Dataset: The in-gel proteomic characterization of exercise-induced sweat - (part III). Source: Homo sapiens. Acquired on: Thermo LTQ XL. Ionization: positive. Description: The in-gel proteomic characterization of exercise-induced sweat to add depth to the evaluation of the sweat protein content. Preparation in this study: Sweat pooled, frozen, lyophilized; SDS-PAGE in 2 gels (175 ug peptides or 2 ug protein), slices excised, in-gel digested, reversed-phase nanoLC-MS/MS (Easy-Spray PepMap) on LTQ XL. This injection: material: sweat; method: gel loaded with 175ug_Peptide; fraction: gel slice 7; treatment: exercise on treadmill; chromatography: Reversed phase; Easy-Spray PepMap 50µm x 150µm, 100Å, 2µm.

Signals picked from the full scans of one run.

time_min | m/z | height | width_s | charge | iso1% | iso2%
25.77 | 856.526 | 1.4e4 | 46 | - | - | -
25.92 | 870.505 | 1.5e4 | 65 | 1 | 36 | -
26.08 | 366.140 | 1.4e4 | 74 | - | - | -
26.23 | 513.314 | 4.5e5 | 47 | 1 | 23 | 2
26.23 | 857.134 | 1.5e5 | 56 | 2 | 52 | -
26.23 | 1128.529 | 1.4e5 | 38 | 1 | 49 | 17
26.23 | 999.486 | 1.3e5 | 38 | 1 | 35 | -
26.23 | 814.406 | 1.2e5 | 47 | 1 | 37 | 6
26.23 | 857.385 | 1.1e5 | 65 | 1 | 8 | -
26.23 | 1142.176 | 1.0e5 | 38 | 3 | 142 | -
26.23 | 369.177 | 1.0e5 | 47 | 1 | 15 | -
26.23 | 787.611 | 9.1e4 | 38 | 2 | 57 | -
26.23 | 576.230 | 8.9e4 | 47 | 1 | 21 | -
26.23 | 647.267 | 7.6e4 | 47 | 1 | 28 | -
26.23 | 505.193 | 7.3e4 | 47 | 1 | 27 | -
26.23 | 885.443 | 7.3e4 | 47 | 1 | 39 | 10
26.23 | 413.178 | 6.3e4 | 38 | 1 | 13 | -
26.23 | 787.361 | 5.9e4 | 56 | 2 | 148 | -
26.23 | 874.065 | 5.7e4 | 47 | 3 | 187 | -
26.23 | 1310.595 | 5.5e4 | 56 | 2 | 97 | -
26.23 | 456.209 | 5.3e4 | 47 | 1 | 12 | -
26.23 | 413.167 | 5.2e4 | 47 | 1 | 23 | -
26.23 | 1256.624 | 4.6e4 | 47 | 1 | 62 | 19
26.23 | 527.246 | 4.5e4 | 47 | 1 | 15 | -
26.23 | 1104.510 | 4.4e4 | 56 | 1 | 42 | -
26.23 | 857.886 | 4.3e4 | 38 | - | - | -
26.23 | 628.342 | 4.1e4 | 47 | 1 | 19 | -
26.23 | 509.235 | 3.7e4 | 56 | - | - | -
26.23 | 805.337 | 3.3e4 | 75 | 1 | 40 | -
26.23 | 484.204 | 3.2e4 | 47 | - | - | -
26.23 | 787.327 | 3.0e4 | 56 | 1 | 22 | -
26.23 | 734.300 | 3.0e4 | 47 | 1 | 22 | -
26.23 | 496.288 | 2.9e4 | 47 | 1 | 16 | -
26.23 | 926.755 | 2.8e4 | 28 | 3 | 119 | -
26.23 | 438.198 | 2.8e4 | 47 | 1 | 13 | -
26.23 | 1236.507 | 2.8e4 | 28 | 1 | 57 | -
26.23 | 950.435 | 2.4e4 | 28 | 3 | 143 | -
26.23 | 477.198 | 2.3e4 | 38 | 1 | 20 | -
26.23 | 757.384 | 2.2e4 | 38 | - | - | -
26.23 | 376.151 | 2.0e4 | 75 | 1 | 28 | -
